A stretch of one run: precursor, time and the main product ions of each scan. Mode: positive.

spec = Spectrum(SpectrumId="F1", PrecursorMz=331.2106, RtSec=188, x=np.array([100.9827,110.0734,149.0589,165.9626,167.1083,180.9864,186.9316,233.0234,266.2082,286.9946,288.0935,300.1259,329.2001,331.2077]), intensity=np.array([7,7,23,10,9,8,8,7,9,8,9,8,17,100]))

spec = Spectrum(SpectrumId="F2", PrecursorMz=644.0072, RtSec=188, x=np.array([233.1503,253.1907,301.1634,302.0238,343.9397,403.1241,457.9904,505.3485,531.2655,614.8838,622.0178,641.5225,641.7128,644.0037]), intensity=np.array([8,8,7,13,9,7,7,8,10,7,9,9,8,100]))

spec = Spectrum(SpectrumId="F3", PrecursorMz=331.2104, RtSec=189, x=np.array([82.0768,83.0486,137.0949,149.0623,190.9777,192.9864,220.9711,227.1142,241.1001,248.1245,261.0637,329.1570,329.1964,331.2096]), intensity=np.array([5,5,3,23,3,4,3,5,5,5,3,5,7,100]))

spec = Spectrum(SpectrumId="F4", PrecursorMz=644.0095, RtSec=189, x=np.array([128.0676,210.1160,217.1105,306.0800,321.1957,326.0026,375.1650,470.9673,504.3632,561.6122,634.6282,640.9911,641.5076,644.0081]), intensity=np.array([7,6,7,7,8,6,7,6,9,7,9,7,8,100]))

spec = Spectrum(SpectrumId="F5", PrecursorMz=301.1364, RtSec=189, x=np.array([86.0963,119.0417,131.0689,180.9789,182.0987,214.0347,220.0813,232.0168,248.9734,256.0876,284.0749,286.0453,295.1725,301.1360]), intensity=np.array([100,9,9,9,8,53,9,9,12,11,10,11,9,73]))

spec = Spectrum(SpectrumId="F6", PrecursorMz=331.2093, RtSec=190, x=np.array([130.0507,149.0591,158.9231,193.0151,209.0783,221.0779,222.9445,241.1323,270.9569,312.2181,312.9716,329.1324,329.1974,331.2093]), intensity=np.array([4,11,3,4,4,5,4,3,4,3,5,3,8,100]))

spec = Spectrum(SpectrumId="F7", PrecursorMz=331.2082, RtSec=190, x=np.array([149.0580,154.0885,225.0996,229.0005,232.9538,279.0711,289.0161,294.1832,296.1813,311.3020,327.1557,329.1573,329.1901,331.2093]), intensity=np.array([13,3,4,3,3,5,3,3,3,4,3,3,12,100]))

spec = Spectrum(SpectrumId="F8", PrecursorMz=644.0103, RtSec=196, x=np.array([136.9199,168.0668,180.0691,190.0517,237.1063,373.9693,377.9825,429.8950,495.7661,517.4464,519.2184,588.6891,628.2559,644.0045]), intensity=np.array([10,10,12,9,10,9,9,11,10,9,13,10,10,100]))

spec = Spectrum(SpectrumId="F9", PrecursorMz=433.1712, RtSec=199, x=np.array([142.1215,256.0856,275.0783,282.1282,285.0291,293.9314,298.9653,361.0572,390.4713,421.5177,428.0270,428.2758,430.7384,433.1758]), intensity=np.array([12,10,11,11,12,11,10,10,10,12,13,12,14,100]))

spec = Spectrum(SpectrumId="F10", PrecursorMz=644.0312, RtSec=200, x=np.array([129.1078,164.0316,191.0265,207.0658,280.9532,291.2975,295.1269,299.1609,301.1592,321.9991,481.0512,495.0912,585.4062,602.0227]), intensity=np.array([85,70,100,78,75,80,75,78,88,78,73,73,95,83]))

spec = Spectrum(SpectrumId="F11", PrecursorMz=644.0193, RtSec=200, x=np.array([140.9875,237.0535,270.2425,344.9899,448.0426,448.9345,500.9969,517.5429,523.0573,525.5771,529.2921,580.8138,641.2025,644.0117]), intensity=np.array([8,9,9,10,9,9,8,10,9,8,11,9,8,100]))

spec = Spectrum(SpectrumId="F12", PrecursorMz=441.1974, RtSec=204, x=np.array([90.1107,145.0282,177.0088,177.0529,178.0594,248.1274,254.1735,265.0990,265.1561,266.1591,291.1355,357.0785,409.1701,417.0860]), intensity=np.array([8,9,7,100,17,11,9,9,61,9,9,8,8,10]))

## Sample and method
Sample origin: Homo sapiens
MS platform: impact
Preparation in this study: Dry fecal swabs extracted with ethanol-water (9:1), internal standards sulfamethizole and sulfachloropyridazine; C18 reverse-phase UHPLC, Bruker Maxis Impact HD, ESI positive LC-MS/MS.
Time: day 24
Extract: ethanol-water (9:1)
Clinical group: healthy
Material: feces
Method: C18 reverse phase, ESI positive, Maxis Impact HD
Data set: Malawi Legume Study
